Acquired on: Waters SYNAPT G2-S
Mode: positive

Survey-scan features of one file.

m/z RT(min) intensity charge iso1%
204.124 13.35 4.0e3 - -
163.098 13.39 1.1e4 - -
124.087 13.39 1.0e4 - -
110.071 13.41 9.1e3 - -
188.093 13.43 4.3e3 - -
219.135 13.45 3.0e3 - -
190.108 13.46 6.9e3 - -
136.087 13.50 9.0e3 - -
134.071 13.50 3.8e3 - -
191.129 13.54 3.2e3 - -
109.076 13.54 3.0e3 - -
178.108 13.56 6.7e3 - -
139.098 13.56 3.1e3 - -
137.082 13.58 5.3e3 - -
175.097 13.58 4.9e3 - -
176.093 13.64 6.1e3 - -
870.702 13.76 8.2e3 - -
841.723 13.76 3.5e3 - -
858.701 13.79 4.3e3 - -
855.684 13.79 2.9e3 - -
883.712 13.81 4.2e3 - -
895.714 13.83 9.5e3 1 64
921.729 13.85 1.1e4 1 64
843.682 13.87 2.2e4 1 49
869.698 13.87 1.5e4 - -
817.667 13.87 1.2e4 1 51
871.710 13.87 1.0e4 1 48
923.742 13.87 1.0e4 1 52
857.697 13.87 8.0e3 - -
846.697 13.87 4.2e3 1 40
897.726 13.89 8.9e3 1 54
831.682 13.89 6.0e3 1 54
859.707 13.89 3.5e3 1 47
907.769 13.90 3.5e3 - -
854.727 13.90 3.4e3 - -
845.693 13.92 9.8e3 - -
905.755 13.92 3.8e3 1 64
827.709 13.94 8.4e3 1 55
879.739 13.94 3.8e3 - -
229.140 13.95 7.9e3 - -
853.723 13.95 5.9e3 - -
855.737 13.95 4.3e3 1 51
217.105 13.95 3.6e3 - -
815.707 13.95 2.9e3 1 55
301.075 13.98 3.6e3 - -
343.294 13.98 3.0e3 1 21
240.232 14.00 5.9e3 1 15
381.251 14.00 4.9e3 1 27
122.964 14.03 3.6e3 - -
243.884 14.03 3.3e3 - -
143.959 14.03 3.1e3 - -
479.186 14.03 3.1e3 1 30
139.988 14.05 5.3e5 1 3
115.964 14.05 1.7e5 - -
116.972 14.05 1.4e5 1 2
165.991 14.05 1.3e5 1 4
100.956 14.05 9.5e4 1 4
124.964 14.05 7.9e4 1 5
117.959 14.05 5.5e4 - -
143.980 14.05 2.0e4 - -
184.001 14.05 1.0e4 - -
133.974 14.05 9.2e3 - -
130.951 14.05 8.4e3 - -
128.960 14.05 6.4e3 - -
119.957 14.05 6.1e3 - -
171.978 14.05 6.1e3 - -
169.983 14.05 5.5e3 - -
138.980 14.05 5.5e3 - -
120.965 14.05 5.5e3 - -
451.154 14.05 5.5e3 1 28
145.980 14.05 4.9e3 - -
100.510 14.05 4.5e3 - -
108.517 14.05 4.4e3 - -
207.017 14.05 4.0e3 - -
185.996 14.05 4.0e3 - -
135.970 14.05 3.7e3 - -
148.961 14.05 3.5e3 - -
216.913 14.05 3.5e3 - -
156.990 14.05 3.4e3 - -
104.954 14.05 2.9e3 - -
198.939 14.07 1.2e4 - -
214.917 14.08 7.1e4 - -
229.892 14.08 3.1e4 - -
232.890 14.08 1.5e4 - -
112.967 14.08 1.4e4 - -
232.927 14.08 6.0e3 - -
344.874 14.08 5.5e3 - -
234.886 14.08 5.4e3 - -
187.002 14.08 3.4e3 - -
230.890 14.08 3.2e3 - -
121.967 14.08 3.1e3 - -
125.986 14.10 9.5e3 - -
392.156 14.10 8.9e3 1 23
140.962 14.10 5.3e3 - -
420.187 14.10 3.9e3 - -
184.885 14.10 3.2e3 - -
433.182 14.13 4.1e3 1 27
182.962 14.16 3.6e3 - -
128.951 14.44 3.6e4 - -
131.930 14.49 4.6e3 1 12
